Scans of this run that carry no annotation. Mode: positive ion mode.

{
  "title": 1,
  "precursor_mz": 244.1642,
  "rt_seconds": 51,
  "mz_values": [71.0485, 84.0806, 99.0435, 102.9671, 110.0225, 111.0013, 127.0497, 128.0501, 130.0634, 143.0202, 145.0063, 159.0639, 163.0199, 175.0175],
  "intensity_values": [3, 6, 16, 7, 22, 4, 100, 8, 3, 5, 7, 3, 9, 3]
}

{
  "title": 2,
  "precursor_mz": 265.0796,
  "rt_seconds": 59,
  "mz_values": [70.0658, 84.0818, 89.9615, 101.0150, 102.9683, 110.0716, 115.0439, 128.1159, 144.0239, 145.0070, 149.0492, 163.0175, 166.0594, 216.0862],
  "intensity_values": [14, 7, 6, 5, 9, 5, 6, 5, 5, 100, 5, 31, 7, 6]
}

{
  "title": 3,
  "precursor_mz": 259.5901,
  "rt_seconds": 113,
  "mz_values": [98.9747, 99.9792, 111.9910, 116.9842, 120.0800, 128.1060, 132.0814, 139.9999, 158.9959, 159.0922, 163.0901, 177.0074, 223.0895, 227.1165],
  "intensity_values": [100, 10, 3, 7, 5, 7, 3, 7, 13, 3, 5, 6, 6, 3]
}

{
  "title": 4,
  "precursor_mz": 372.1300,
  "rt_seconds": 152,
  "mz_values": [70.0652, 84.0793, 110.0732, 129.1022, 144.0782, 182.0832, 196.0621, 197.0711, 209.0709, 210.0776, 211.0853, 212.0911, 223.0869, 372.1318],
  "intensity_values": [4, 5, 4, 4, 4, 7, 4, 3, 3, 42, 100, 11, 8, 51]
}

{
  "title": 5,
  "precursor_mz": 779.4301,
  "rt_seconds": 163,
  "mz_values": [211.1432, 213.1230, 214.1246, 227.1033, 341.1456, 342.1584, 426.2345, 454.2293, 455.2352, 539.3188, 540.3240, 567.3133, 568.3179, 779.4302],
  "intensity_values": [11, 74, 8, 7, 30, 7, 11, 62, 18, 33, 15, 85, 36, 100]
}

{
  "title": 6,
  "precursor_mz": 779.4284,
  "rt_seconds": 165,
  "mz_values": [183.1492, 211.1477, 213.1230, 227.1031, 341.1473, 426.2352, 437.2059, 454.2301, 455.2334, 539.3176, 540.3227, 567.3138, 568.3189, 779.4290],
  "intensity_values": [10, 7, 68, 8, 20, 11, 7, 60, 15, 35, 8, 63, 15, 100]
}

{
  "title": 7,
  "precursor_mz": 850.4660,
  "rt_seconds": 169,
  "mz_values": [213.1228, 227.1042, 341.1450, 358.1731, 426.2338, 454.2298, 455.2328, 525.2670, 526.2726, 638.3498, 639.3525, 640.3540, 666.3461, 850.4677],
  "intensity_values": [100, 13, 45, 11, 20, 54, 16, 36, 11, 89, 32, 12, 33, 27]
}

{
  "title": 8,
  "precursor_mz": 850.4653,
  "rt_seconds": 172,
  "mz_values": [213.1228, 214.1261, 227.1029, 341.1452, 358.1743, 426.2369, 454.2302, 455.2339, 525.2661, 610.3573, 638.3501, 639.3528, 666.3470, 850.4670],
  "intensity_values": [96, 12, 16, 46, 11, 17, 64, 14, 34, 12, 100, 34, 27, 34]
}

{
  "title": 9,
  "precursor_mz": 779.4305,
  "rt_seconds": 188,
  "mz_values": [183.1481, 213.1230, 341.1443, 342.1459, 426.2342, 454.2298, 455.2327, 539.3162, 540.3212, 550.2863, 567.3138, 568.3143, 664.3597, 779.4290],
  "intensity_values": [6, 66, 24, 7, 9, 65, 21, 38, 14, 7, 81, 35, 8, 100]
}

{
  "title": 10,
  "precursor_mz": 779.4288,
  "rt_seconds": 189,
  "mz_values": [211.1444, 213.1226, 214.1257, 227.1037, 341.1458, 426.2377, 454.2301, 455.2359, 539.3221, 540.3240, 551.2850, 567.3129, 568.3188, 779.4291],
  "intensity_values": [13, 63, 13, 8, 42, 10, 65, 13, 34, 10, 9, 77, 16, 100]
}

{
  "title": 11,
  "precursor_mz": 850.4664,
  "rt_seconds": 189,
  "mz_values": [213.1232, 341.1469, 358.1739, 426.2356, 454.2286, 508.2415, 525.2666, 621.3312, 638.3497, 639.3538, 666.3438, 667.3470, 735.4023, 850.4691],
  "intensity_values": [73, 50, 11, 18, 50, 12, 35, 13, 100, 34, 24, 17, 10, 28]
}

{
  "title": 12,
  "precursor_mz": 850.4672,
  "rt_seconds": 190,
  "mz_values": [213.1223, 214.1259, 341.1457, 426.2331, 454.2296, 455.2317, 525.2653, 526.2687, 621.3243, 638.3497, 639.3533, 666.3442, 667.3508, 850.4675],
  "intensity_values": [100, 15, 48, 22, 61, 11, 43, 12, 18, 87, 36, 28, 11, 25]
}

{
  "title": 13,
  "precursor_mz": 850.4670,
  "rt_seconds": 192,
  "mz_values": [213.1231, 341.1457, 358.1719, 426.2361, 454.2292, 455.2348, 508.2378, 525.2667, 621.3253, 638.3506, 639.3556, 666.3464, 667.3486, 850.4673],
  "intensity_values": [100, 51, 14, 15, 50, 16, 14, 32, 13, 86, 35, 32, 15, 39]
}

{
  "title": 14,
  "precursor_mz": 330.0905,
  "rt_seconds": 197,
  "mz_values": [110.0706, 129.1032, 144.0795, 157.1334, 159.0762, 181.0763, 199.0536, 209.0436, 209.0704, 210.0729, 212.1124, 223.0859, 227.0582, 291.0482],
  "intensity_values": [3, 4, 6, 4, 4, 15, 3, 3, 100, 17, 4, 5, 4, 3]
}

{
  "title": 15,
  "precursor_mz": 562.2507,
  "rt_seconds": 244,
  "mz_values": [120.0809, 152.1061, 188.1424, 198.1104, 213.1225, 233.1665, 243.1335, 245.1640, 273.1593, 302.0998, 320.1273, 388.1875, 415.1808, 534.2508],
  "intensity_values": [100, 13, 12, 30, 19, 18, 26, 20, 15, 13, 25, 13, 13, 23]
}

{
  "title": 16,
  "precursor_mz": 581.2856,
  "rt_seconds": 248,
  "mz_values": [139.0145, 201.0112, 212.0751, 225.0657, 292.1002, 310.1084, 311.1119, 420.1763, 491.2529, 492.2538, 535.2462, 536.2495, 537.2503, 581.2871],
  "intensity_values": [6, 6, 7, 7, 10, 67, 17, 11, 23, 7, 100, 37, 7, 42]
}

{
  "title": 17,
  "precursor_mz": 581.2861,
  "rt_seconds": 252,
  "mz_values": [159.0980, 211.0887, 212.0742, 308.1626, 310.1065, 311.1137, 312.1183, 420.1807, 491.2542, 525.9008, 535.2426, 536.2460, 537.2479, 581.2842],
  "intensity_values": [5, 7, 8, 6, 38, 7, 5, 7, 12, 5, 100, 35, 9, 31]
}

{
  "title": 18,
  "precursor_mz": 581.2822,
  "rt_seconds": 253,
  "mz_values": [238.0854, 253.0931, 282.0773, 310.1059, 311.1075, 420.1833, 465.2677, 491.2550, 492.2654, 527.8983, 535.2433, 536.2456, 537.2496, 581.2874],
  "intensity_values": [4, 4, 4, 15, 4, 9, 4, 18, 5, 4, 100, 35, 13, 25]
}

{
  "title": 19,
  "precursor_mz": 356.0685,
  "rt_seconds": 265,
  "mz_values": [144.1402, 179.0594, 207.0548, 208.0612, 219.0233, 220.0266, 225.0627, 237.0350, 244.0389, 253.0442, 255.0431, 255.0881, 256.9661, 263.0187],
  "intensity_values": [12, 15, 100, 9, 58, 13, 13, 34, 22, 8, 11, 9, 15, 10]
}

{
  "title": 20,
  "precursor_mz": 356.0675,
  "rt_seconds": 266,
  "mz_values": [144.1382, 150.0221, 179.0603, 181.0762, 207.0540, 208.0591, 219.0231, 220.0247, 237.0332, 237.0792, 244.0370, 253.0437, 255.0874, 263.0137],
  "intensity_values": [10, 5, 18, 6, 100, 12, 36, 6, 33, 6, 17, 21, 5, 8]
}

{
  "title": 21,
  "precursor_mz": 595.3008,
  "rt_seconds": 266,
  "mz_values": [207.0532, 212.0742, 225.0681, 310.1086, 311.1075, 420.1809, 421.1853, 505.2658, 506.2874, 532.1475, 549.2595, 550.2598, 551.2642, 595.3010],
  "intensity_values": [7, 4, 11, 22, 5, 8, 5, 20, 5, 4, 100, 37, 11, 38]
}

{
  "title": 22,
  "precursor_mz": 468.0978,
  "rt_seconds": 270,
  "mz_values": [207.0556, 219.0224, 225.0680, 237.0366, 244.0391, 247.0475, 248.0494, 253.0463, 255.0427, 263.0123, 281.0243, 299.0352],
  "intensity_values": [12, 8, 5, 5, 4, 100, 5, 10, 3, 3, 2, 2]
}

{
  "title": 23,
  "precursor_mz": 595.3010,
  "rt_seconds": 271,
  "mz_values": [238.0911, 266.0825, 310.1070, 311.1115, 350.1003, 418.1677, 420.1833, 505.2739, 506.2761, 549.2590, 550.2617, 551.2665, 593.3198, 595.3043],
  "intensity_values": [4, 4, 12, 4, 4, 4, 9, 13, 6, 100, 37, 5, 4, 15]
}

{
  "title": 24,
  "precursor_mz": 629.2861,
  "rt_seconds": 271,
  "mz_values": [186.0860, 210.0804, 310.1077, 311.1121, 420.1786, 422.1941, 466.2194, 539.2611, 540.2618, 583.2454, 584.2493, 585.2517, 609.3194, 629.2889],
  "intensity_values": [5, 4, 30, 16, 6, 4, 4, 17, 5, 100, 32, 8, 5, 24]
}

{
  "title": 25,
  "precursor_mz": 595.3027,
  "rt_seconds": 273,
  "mz_values": [212.0697, 310.1068, 311.1118, 312.1173, 352.1166, 367.1489, 392.1847, 420.1827, 421.1887, 505.2711, 549.2595, 550.2630, 552.2700, 595.2987],
  "intensity_values": [8, 18, 5, 5, 6, 5, 4, 8, 7, 13, 100, 44, 5, 22]
}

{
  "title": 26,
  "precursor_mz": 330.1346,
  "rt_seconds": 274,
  "mz_values": [103.1100, 153.1323, 188.0737, 198.0946, 211.0869, 215.0714, 228.1053, 229.1089, 282.0773, 282.9539, 283.0796, 284.0921, 285.0978, 301.0883],
  "intensity_values": [3, 4, 3, 5, 3, 3, 4, 3, 61, 3, 49, 100, 10, 3]
}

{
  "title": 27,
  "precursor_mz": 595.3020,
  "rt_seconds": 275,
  "mz_values": [143.0997, 198.0851, 267.0920, 291.0962, 310.1080, 311.1124, 350.1066, 352.1174, 420.1721, 505.2693, 549.2603, 550.2671, 551.2693, 595.3032],
  "intensity_values": [6, 5, 5, 5, 9, 6, 13, 9, 6, 20, 100, 20, 8, 19]
}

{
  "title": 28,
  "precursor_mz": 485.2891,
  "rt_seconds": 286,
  "mz_values": [158.0814, 199.1482, 209.1302, 213.1611, 227.1430, 227.1801, 319.2407, 337.2521, 338.2547, 339.2586, 412.2831, 413.2884, 430.2970, 470.2870],
  "intensity_values": [21, 19, 20, 20, 19, 15, 18, 78, 13, 14, 100, 46, 12, 26]
}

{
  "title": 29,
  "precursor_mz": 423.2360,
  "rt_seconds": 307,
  "mz_values": [81.0706, 107.0535, 110.0735, 134.9842, 161.9783, 166.1241, 171.0029, 240.2336, 299.1470, 311.1394, 325.0871, 342.2411, 343.0914, 423.2343],
  "intensity_values": [7, 9, 6, 6, 7, 7, 6, 10, 6, 7, 14, 6, 6, 100]
}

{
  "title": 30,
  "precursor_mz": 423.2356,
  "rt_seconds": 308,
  "mz_values": [101.0863, 133.1031, 176.0903, 209.0698, 212.0714, 240.2317, 265.0828, 267.0733, 280.1458, 285.1900, 337.0823, 349.1106, 405.1822, 423.2349],
  "intensity_values": [9, 6, 6, 7, 7, 22, 6, 7, 8, 7, 7, 7, 7, 100]
}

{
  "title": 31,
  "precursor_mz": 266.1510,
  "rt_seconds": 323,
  "mz_values": [130.0638, 145.0522, 158.0690, 159.0679, 160.0823, 172.0751, 173.0801, 183.0707, 184.0742, 185.0829, 196.0773, 197.0845, 198.0909, 199.0989],
  "intensity_values": [9, 10, 10, 100, 8, 24, 9, 11, 31, 19, 35, 20, 40, 13]
}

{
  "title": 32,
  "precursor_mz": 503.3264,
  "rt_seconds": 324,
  "mz_values": [242.1540, 244.1693, 245.1730, 260.1646, 261.1679],
  "intensity_values": [8, 100, 17, 78, 14]
}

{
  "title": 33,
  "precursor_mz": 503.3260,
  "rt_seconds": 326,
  "mz_values": [242.1537, 244.1689, 245.1720, 260.1638, 261.1670],
  "intensity_values": [4, 100, 20, 82, 13]
}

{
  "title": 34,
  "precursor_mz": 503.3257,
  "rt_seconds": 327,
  "mz_values": [242.1529, 244.1688, 245.1725, 260.1638, 261.1675],
  "intensity_values": [3, 100, 18, 78, 13]
}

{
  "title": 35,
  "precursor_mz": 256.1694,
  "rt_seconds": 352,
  "mz_values": [146.0597, 159.0675, 160.0767, 168.0809, 172.0749, 173.0822, 174.0550, 175.0623, 184.0747, 185.0825, 186.0544, 186.0893, 188.0708, 256.1692],
  "intensity_values": [12, 100, 7, 8, 35, 5, 5, 22, 43, 38, 62, 6, 11, 70]
}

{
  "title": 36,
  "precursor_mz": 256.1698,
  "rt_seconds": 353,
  "mz_values": [146.0598, 159.0676, 160.0742, 168.0812, 172.0752, 173.0829, 174.0545, 175.0621, 184.0752, 185.0822, 186.0545, 186.0891, 188.0696, 256.1696],
  "intensity_values": [13, 100, 9, 9, 49, 13, 8, 25, 57, 41, 67, 10, 19, 92]
}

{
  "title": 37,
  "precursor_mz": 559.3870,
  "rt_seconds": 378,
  "mz_values": [270.1834, 271.1879, 272.1995, 273.2028, 288.1941, 289.1975, 290.2014, 292.1651],
  "intensity_values": [32, 9, 100, 23, 99, 19, 2, 2]
}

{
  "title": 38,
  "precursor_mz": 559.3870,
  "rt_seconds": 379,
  "mz_values": [270.1841, 271.1872, 272.1996, 273.2029, 288.1946, 289.1976, 292.1671, 294.1819],
  "intensity_values": [33, 5, 100, 17, 90, 18, 5, 2]
}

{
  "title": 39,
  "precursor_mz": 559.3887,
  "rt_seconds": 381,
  "mz_values": [270.1855, 271.1894, 272.2001, 273.2043, 274.2072, 288.1956, 289.1989, 292.1676, 294.1831],
  "intensity_values": [29, 8, 100, 23, 2, 95, 18, 12, 8]
}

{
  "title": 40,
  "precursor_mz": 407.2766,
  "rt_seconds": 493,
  "mz_values": [67.0576, 145.1030, 147.1183, 149.0300, 150.0235, 159.0606, 184.0697, 195.1758, 203.1817, 210.0765, 293.1222, 294.1282, 310.3101, 407.2761],
  "intensity_values": [10, 12, 9, 9, 10, 9, 7, 10, 7, 11, 8, 8, 8, 100]
}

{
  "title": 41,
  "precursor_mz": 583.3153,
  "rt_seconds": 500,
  "mz_values": [242.1185, 256.2635, 260.1618, 293.1755, 311.3016, 322.1813, 328.1582, 345.1615, 436.3128, 469.2902, 511.2895, 512.2969, 581.3669, 583.3160],
  "intensity_values": [1, 1, 1, 1, 1, 2, 1, 7, 1, 1, 1, 1, 4, 100]
}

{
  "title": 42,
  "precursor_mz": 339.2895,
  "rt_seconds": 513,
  "mz_values": [69.0695, 81.0700, 83.0844, 93.0683, 95.0853, 97.1012, 107.0851, 109.1006, 111.1189, 121.1006, 135.1162, 149.1309, 175.0644, 339.2908],
  "intensity_values": [23, 17, 34, 40, 49, 37, 25, 32, 30, 37, 33, 26, 17, 100]
}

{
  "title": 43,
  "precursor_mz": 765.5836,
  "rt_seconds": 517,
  "mz_values": [164.0100, 184.0735, 185.0777, 186.0766, 211.0892, 211.1282, 282.2821, 379.2886, 409.2919, 410.2963, 411.3005, 627.5372, 725.5070, 763.4998],
  "intensity_values": [11, 46, 4, 7, 4, 4, 4, 7, 100, 26, 6, 9, 5, 19]
}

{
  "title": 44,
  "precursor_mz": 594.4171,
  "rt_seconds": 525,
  "mz_values": [136.0767, 163.0398, 210.0798, 228.1570, 309.3289, 310.3099, 314.2111, 325.2104, 335.1421, 335.2559, 441.2089, 579.4006, 592.4254, 594.4157],
  "intensity_values": [2, 2, 4, 2, 3, 5, 2, 3, 2, 3, 2, 3, 4, 100]
}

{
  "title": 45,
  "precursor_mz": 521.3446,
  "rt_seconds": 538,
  "mz_values": [165.0900, 237.1467, 307.1895, 308.1914, 351.2159, 361.2364, 379.2452, 380.2497, 453.3564, 501.3774, 502.3788, 519.2614, 519.3888, 521.3445],
  "intensity_values": [4, 7, 18, 4, 7, 5, 41, 8, 4, 7, 2, 11, 4, 100]
}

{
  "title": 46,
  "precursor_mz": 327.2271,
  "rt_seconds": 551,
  "mz_values": [69.0708, 102.0891, 103.0953, 135.1143, 141.1307, 175.0140, 186.2204, 187.2288, 194.0877, 284.2945, 285.2981, 327.2285],
  "intensity_values": [24, 34, 21, 20, 18, 25, 100, 30, 21, 100, 70, 32]
}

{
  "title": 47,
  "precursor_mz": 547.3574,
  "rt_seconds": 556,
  "mz_values": [183.1010, 211.0919, 233.1124, 261.1395, 263.1618, 288.1940, 307.1855, 375.2140, 377.1878, 377.2254, 387.2500, 405.2596, 407.2670, 547.3574],
  "intensity_values": [4, 6, 14, 3, 8, 4, 19, 4, 4, 4, 4, 38, 3, 100]
}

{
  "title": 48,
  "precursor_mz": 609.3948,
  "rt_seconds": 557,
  "mz_values": [211.0872, 225.0658, 297.1646, 307.1902, 325.2005, 335.2192, 439.2705, 467.3049, 468.3052, 477.3220, 525.8904, 543.9038, 571.3608, 609.3958],
  "intensity_values": [10, 13, 32, 13, 18, 13, 9, 12, 10, 18, 10, 12, 21, 100]
}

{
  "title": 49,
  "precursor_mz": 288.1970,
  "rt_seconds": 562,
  "mz_values": [133.1018, 146.0594, 159.0703, 174.0627, 175.0630, 176.0681, 178.0918, 186.0564, 187.0592, 188.0690, 189.0777, 217.1053, 286.1888, 288.1974],
  "intensity_values": [2, 4, 4, 3, 34, 7, 2, 2, 4, 9, 3, 3, 5, 100]
}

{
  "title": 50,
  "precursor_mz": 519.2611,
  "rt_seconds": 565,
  "mz_values": [123.0842, 136.0620, 161.1380, 171.0752, 181.0826, 182.0543, 225.0663, 233.1122, 253.1411, 260.1656, 353.2257, 505.3096, 517.2620, 519.2603],
  "intensity_values": [2, 2, 3, 2, 2, 2, 3, 3, 3, 9, 3, 2, 2, 100]
}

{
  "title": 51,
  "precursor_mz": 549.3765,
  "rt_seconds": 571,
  "mz_values": [98.0585, 237.1485, 264.2678, 288.1956, 335.2220, 353.2285, 361.2363, 379.2466, 380.2482, 389.2617, 407.2785, 408.2830, 547.3818, 549.3770],
  "intensity_values": [5, 4, 6, 2, 9, 3, 9, 22, 6, 5, 18, 4, 3, 100]
}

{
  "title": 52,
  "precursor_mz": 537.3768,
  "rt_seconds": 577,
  "mz_values": [135.1171, 258.1477, 260.1661, 264.2657, 276.1590, 282.2809, 321.2057, 363.1729, 395.2797, 441.2165, 497.2792, 498.2860, 535.3546, 537.3766],
  "intensity_values": [9, 31, 68, 9, 17, 15, 23, 9, 11, 14, 100, 20, 12, 56]
}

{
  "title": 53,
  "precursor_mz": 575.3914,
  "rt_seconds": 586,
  "mz_values": [165.0929, 211.1319, 263.1625, 335.2195, 336.2227, 387.2495, 389.2596, 405.2604, 406.2647, 407.2720, 433.2926, 434.2957, 573.4525, 575.3906],
  "intensity_values": [1, 3, 5, 14, 4, 3, 1, 21, 3, 2, 23, 7, 2, 100]
}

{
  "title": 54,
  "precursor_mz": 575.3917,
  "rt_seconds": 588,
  "mz_values": [211.1316, 260.1632, 263.1611, 335.2209, 336.2222, 353.2341, 387.2506, 405.2621, 415.2844, 433.2939, 434.2946, 519.2665, 573.3688, 575.3918],
  "intensity_values": [3, 3, 8, 10, 4, 4, 6, 9, 3, 25, 9, 4, 3, 100]
}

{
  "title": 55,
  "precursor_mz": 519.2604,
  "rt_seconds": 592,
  "mz_values": [130.1597, 183.0961, 207.0559, 240.1388, 241.1409, 242.1534, 255.1226, 260.1643, 417.2630, 420.2411, 487.2958, 517.2726, 517.3461, 519.2602],
  "intensity_values": [2, 2, 3, 8, 3, 4, 2, 6, 3, 3, 2, 2, 2, 100]
}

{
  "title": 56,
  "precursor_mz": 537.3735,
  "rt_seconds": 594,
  "mz_values": [256.1336, 258.1465, 260.1634, 282.2782, 349.2328, 353.2263, 363.1716, 364.1765, 377.2652, 381.2610, 441.2081, 497.2767, 498.2831, 537.3719],
  "intensity_values": [8, 17, 13, 7, 21, 21, 8, 6, 21, 13, 9, 76, 16, 100]
}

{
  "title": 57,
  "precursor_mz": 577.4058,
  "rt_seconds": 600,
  "mz_values": [95.0841, 237.1460, 260.1632, 265.1782, 335.2184, 363.2515, 379.2430, 389.2673, 407.2746, 408.2800, 435.3109, 436.3123, 575.4865, 577.4045],
  "intensity_values": [3, 4, 4, 3, 6, 5, 3, 6, 34, 8, 6, 3, 4, 100]
}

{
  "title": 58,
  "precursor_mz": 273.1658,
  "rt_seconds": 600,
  "mz_values": [132.0424, 146.0575, 147.0662, 159.0672, 160.0723, 174.0900, 175.0614, 185.0787, 188.0694, 208.1025, 214.0861, 232.0624, 273.1654],
  "intensity_values": [4, 4, 6, 18, 5, 7, 26, 5, 13, 6, 5, 34, 100]
}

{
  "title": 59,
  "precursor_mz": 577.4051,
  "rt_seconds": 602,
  "mz_values": [101.0702, 237.1432, 335.2177, 363.2481, 364.2532, 407.2750, 408.2794, 435.3114, 436.3156, 519.2623, 575.3822, 575.4677, 575.5048, 577.4056],
  "intensity_values": [4, 6, 4, 16, 8, 25, 13, 10, 4, 5, 7, 4, 5, 100]
}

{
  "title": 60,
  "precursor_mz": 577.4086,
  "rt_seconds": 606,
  "mz_values": [211.1331, 265.1791, 335.2200, 363.2533, 389.2684, 407.2787, 408.2809, 435.3087, 436.3141, 437.3184, 519.2606, 575.4025, 575.4982, 577.4091],
  "intensity_values": [2, 3, 10, 3, 6, 17, 4, 26, 12, 2, 2, 2, 3, 100]
}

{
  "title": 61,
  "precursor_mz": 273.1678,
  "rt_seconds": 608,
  "mz_values": [123.0794, 134.0608, 159.0701, 161.0766, 172.0772, 174.0585, 175.0648, 186.0897, 188.0558, 188.0730, 204.0630, 232.0619, 256.1251, 273.1673],
  "intensity_values": [10, 10, 33, 12, 23, 16, 48, 11, 10, 18, 11, 41, 15, 100]
}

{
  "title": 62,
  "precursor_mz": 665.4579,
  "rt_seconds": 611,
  "mz_values": [307.1873, 325.1956, 335.2189, 353.2300, 381.2577, 382.2644, 449.2846, 477.3173, 478.3219, 495.3282, 505.3492, 523.3600, 524.3605, 665.4581],
  "intensity_values": [5, 10, 11, 14, 12, 4, 4, 11, 4, 6, 11, 17, 6, 100]
}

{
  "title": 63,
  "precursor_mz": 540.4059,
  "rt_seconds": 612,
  "mz_values": [160.0753, 258.1485, 259.1523, 260.1645, 261.1710, 276.1611, 282.2763, 283.2853, 288.1967, 442.2218, 497.2793, 498.2824, 538.4166, 540.4023],
  "intensity_values": [4, 100, 19, 20, 4, 12, 5, 4, 4, 4, 21, 19, 20, 13]
}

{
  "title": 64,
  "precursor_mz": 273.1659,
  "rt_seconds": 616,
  "mz_values": [130.0628, 144.9888, 146.0587, 149.1313, 159.0667, 172.0751, 175.0617, 176.0656, 183.0279, 186.0558, 188.9732, 232.0582, 256.1314, 273.1660],
  "intensity_values": [14, 7, 23, 7, 12, 22, 16, 7, 7, 15, 7, 10, 10, 100]
}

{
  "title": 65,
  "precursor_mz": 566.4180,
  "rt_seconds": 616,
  "mz_values": [188.0694, 260.1636, 282.2786, 284.1651, 286.1781, 287.1815, 288.1938, 289.1985, 290.1202, 304.1904, 305.1918, 310.3115, 564.4326, 566.4210],
  "intensity_values": [3, 14, 6, 7, 100, 14, 13, 3, 5, 24, 3, 6, 5, 9]
}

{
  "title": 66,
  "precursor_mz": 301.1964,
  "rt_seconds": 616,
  "mz_values": [90.0179, 104.0482, 118.0706, 146.0578, 149.1334, 171.0398, 174.0549, 176.9140, 189.0858, 202.0921, 206.2034, 240.2341, 301.1970],
  "intensity_values": [5, 5, 6, 5, 5, 5, 5, 5, 4, 5, 6, 9, 100]
}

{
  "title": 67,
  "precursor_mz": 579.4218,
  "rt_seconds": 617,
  "mz_values": [192.1365, 211.1284, 239.1664, 286.1788, 363.2489, 364.2566, 381.2611, 382.2655, 391.2813, 409.2899, 410.2933, 436.3123, 577.4109, 579.4200],
  "intensity_values": [2, 2, 3, 2, 12, 3, 11, 4, 9, 38, 7, 2, 3, 100]
}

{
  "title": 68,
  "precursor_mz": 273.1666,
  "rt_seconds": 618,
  "mz_values": [133.0773, 145.0531, 148.0893, 156.0818, 159.0668, 161.0796, 172.0733, 175.0625, 176.0694, 186.0509, 188.0720, 232.0623, 258.1454, 273.1669],
  "intensity_values": [8, 5, 6, 6, 11, 5, 6, 35, 11, 5, 7, 10, 10, 100]
}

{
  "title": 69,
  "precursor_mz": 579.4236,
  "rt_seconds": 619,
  "mz_values": [211.0865, 211.1305, 264.1248, 302.1731, 353.2325, 363.2510, 364.2591, 381.2589, 391.2782, 409.2931, 410.2991, 437.3277, 577.4068, 579.4221],
  "intensity_values": [5, 10, 7, 5, 5, 8, 4, 5, 10, 23, 7, 10, 4, 100]
}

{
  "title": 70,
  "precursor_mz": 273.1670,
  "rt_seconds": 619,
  "mz_values": [86.0975, 93.0547, 119.0825, 159.0661, 172.0751, 175.0650, 176.0636, 183.0605, 186.0554, 188.0686, 225.0760, 232.0615, 245.1361, 273.1658],
  "intensity_values": [5, 6, 5, 9, 5, 12, 5, 6, 14, 11, 4, 8, 5, 100]
}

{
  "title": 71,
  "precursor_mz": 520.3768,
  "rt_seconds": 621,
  "mz_values": [163.1178, 240.1377, 241.1430, 258.1474, 260.1626, 261.1665, 262.1717, 266.1512, 268.1678, 269.1704, 284.1651, 286.1774, 518.4326, 520.3712],
  "intensity_values": [2, 15, 3, 16, 100, 14, 4, 4, 31, 5, 3, 3, 19, 3]
}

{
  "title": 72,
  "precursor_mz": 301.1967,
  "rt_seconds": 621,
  "mz_values": [109.1007, 111.0417, 113.0613, 118.0724, 131.0843, 175.0573, 199.0681, 240.2280, 242.0981, 255.1601, 260.1631, 299.3474, 301.1961],
  "intensity_values": [7, 5, 7, 7, 12, 9, 6, 6, 6, 6, 6, 6, 100]
}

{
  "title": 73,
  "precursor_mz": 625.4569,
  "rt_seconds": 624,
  "mz_values": [269.1639, 287.1786, 339.2847, 343.2062, 348.1942, 361.2111, 362.2122, 523.9029, 525.8982, 526.8995, 527.8989, 543.9047, 623.4462, 625.4581],
  "intensity_values": [58, 11, 8, 5, 7, 21, 9, 4, 11, 6, 4, 10, 5, 100]
}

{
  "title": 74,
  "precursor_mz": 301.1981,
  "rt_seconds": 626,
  "mz_values": [117.0704, 168.0980, 186.0545, 301.1943],
  "intensity_values": [5, 5, 5, 100]
}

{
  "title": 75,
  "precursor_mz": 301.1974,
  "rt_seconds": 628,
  "mz_values": [93.0695, 117.0688, 120.9691, 124.0396, 131.0779, 146.0597, 157.1043, 163.0779, 175.0613, 186.0561, 228.1066, 257.1348, 301.1975],
  "intensity_values": [5, 4, 8, 4, 4, 4, 4, 5, 10, 5, 5, 4, 100]
}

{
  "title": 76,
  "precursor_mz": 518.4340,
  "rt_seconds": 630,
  "mz_values": [124.0886, 165.1674, 197.0811, 199.0889, 258.1492, 260.1684, 266.1530, 268.1725, 363.1710, 364.1714, 398.3453, 498.3752, 516.3743, 518.4329],
  "intensity_values": [2, 2, 5, 2, 22, 7, 4, 2, 5, 3, 2, 2, 3, 100]
}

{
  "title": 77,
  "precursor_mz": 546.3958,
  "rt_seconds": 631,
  "mz_values": [97.0994, 196.0793, 197.0869, 224.0998, 248.9699, 260.1652, 261.1690, 266.1548, 267.1604, 268.1686, 284.1638, 294.1865, 445.3622, 544.5806],
  "intensity_values": [9, 8, 13, 6, 6, 100, 18, 39, 11, 21, 15, 24, 6, 7]
}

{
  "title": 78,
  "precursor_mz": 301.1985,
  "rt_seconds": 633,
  "mz_values": [109.1030, 120.0794, 146.0565, 153.0719, 160.1315, 162.0547, 188.0748, 213.0678, 240.2319, 301.1995],
  "intensity_values": [5, 4, 5, 5, 6, 5, 5, 5, 4, 100]
}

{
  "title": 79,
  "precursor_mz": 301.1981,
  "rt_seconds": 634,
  "mz_values": [100.0470, 175.0555, 217.1079, 260.1609, 301.1980],
  "intensity_values": [8, 6, 6, 5, 100]
}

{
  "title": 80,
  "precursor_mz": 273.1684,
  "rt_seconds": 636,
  "mz_values": [146.0586, 159.0694, 168.0618, 175.0641, 186.0553, 187.0530, 188.0744, 214.1193, 256.1300, 273.1689],
  "intensity_values": [7, 17, 7, 30, 10, 6, 7, 7, 5, 100]
}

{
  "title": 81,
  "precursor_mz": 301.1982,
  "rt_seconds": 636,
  "mz_values": [83.0128, 97.0656, 147.0645, 175.0622, 175.0810, 200.1082, 213.1139, 240.2365, 301.1997],
  "intensity_values": [13, 8, 7, 6, 7, 6, 5, 5, 100]
}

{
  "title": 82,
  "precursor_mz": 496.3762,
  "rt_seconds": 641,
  "mz_values": [159.0726, 232.1314, 233.1341, 234.1428, 260.1631, 261.1663, 262.1719, 286.1813, 288.1967],
  "intensity_values": [4, 100, 14, 4, 49, 18, 3, 3, 3]
}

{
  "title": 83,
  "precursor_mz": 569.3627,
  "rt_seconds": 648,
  "mz_values": [207.0621, 252.2703, 258.1484, 264.2689, 265.2722, 283.2848, 284.2877, 286.1790, 287.1843, 304.1918, 305.1951, 312.1996, 567.4325, 569.3613],
  "intensity_values": [6, 7, 5, 15, 16, 8, 5, 100, 29, 21, 6, 5, 8, 5]
}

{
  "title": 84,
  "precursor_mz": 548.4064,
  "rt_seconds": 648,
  "mz_values": [174.0533, 260.1624, 286.1783, 287.1809, 288.1917, 548.4048],
  "intensity_values": [2, 4, 100, 14, 4, 3]
}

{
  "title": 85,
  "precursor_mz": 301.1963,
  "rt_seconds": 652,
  "mz_values": [109.1005, 130.0648, 141.0880, 158.0581, 188.0690, 214.0672, 255.1557, 260.1652, 286.1829, 299.2103, 301.1978],
  "intensity_values": [6, 6, 5, 5, 5, 5, 8, 5, 6, 7, 100]
}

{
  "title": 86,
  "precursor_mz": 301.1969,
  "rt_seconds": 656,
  "mz_values": [95.0839, 121.0663, 159.0721, 159.1138, 239.0979, 240.2318, 257.1409, 282.2859, 301.1983],
  "intensity_values": [6, 6, 6, 5, 4, 6, 5, 7, 100]
}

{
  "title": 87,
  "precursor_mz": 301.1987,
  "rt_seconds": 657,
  "mz_values": [134.0968, 159.1172, 169.0960, 175.0625, 178.0492, 212.2289, 240.2292, 255.1529, 301.1986],
  "intensity_values": [4, 12, 4, 10, 4, 6, 4, 4, 100]
}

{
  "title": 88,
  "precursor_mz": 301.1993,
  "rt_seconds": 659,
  "mz_values": [159.1164, 175.0604, 201.0785, 242.1735, 255.1566, 301.1993],
  "intensity_values": [7, 6, 5, 4, 6, 100]
}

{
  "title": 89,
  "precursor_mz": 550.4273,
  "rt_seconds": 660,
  "mz_values": [184.0757, 268.1706, 269.1741, 270.1859, 271.1896, 286.1822, 287.1844],
  "intensity_values": [4, 100, 22, 36, 6, 12, 2]
}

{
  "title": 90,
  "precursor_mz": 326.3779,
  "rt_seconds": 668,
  "mz_values": [96.0540, 98.9815, 137.0574, 157.0834, 184.2036, 186.2225, 187.2263, 229.1038, 240.0977, 255.2342, 257.1417, 285.2982, 310.3080, 326.3799],
  "intensity_values": [2, 2, 2, 2, 3, 21, 3, 4, 2, 1, 2, 3, 2, 100]
}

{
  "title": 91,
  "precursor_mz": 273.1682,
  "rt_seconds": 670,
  "mz_values": [128.1043, 144.9951, 150.9315, 151.1135, 159.0749, 160.0733, 170.1033, 172.0781, 188.0901, 189.0742, 200.1133, 232.0659, 273.1685],
  "intensity_values": [6, 5, 5, 5, 8, 5, 5, 5, 7, 7, 5, 13, 100]
}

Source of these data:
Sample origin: Pseudomonas aeruginosa
Instrument: impact
Study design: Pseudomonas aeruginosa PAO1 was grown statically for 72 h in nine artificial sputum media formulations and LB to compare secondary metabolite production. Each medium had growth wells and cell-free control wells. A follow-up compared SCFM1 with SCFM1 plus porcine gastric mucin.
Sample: time: 72 h; setting: static 24-well plate, 37 C; medium: ASMDM artificial sputum medium; strain: PAO1; porcine gastric mucin % w/v: 1
Title: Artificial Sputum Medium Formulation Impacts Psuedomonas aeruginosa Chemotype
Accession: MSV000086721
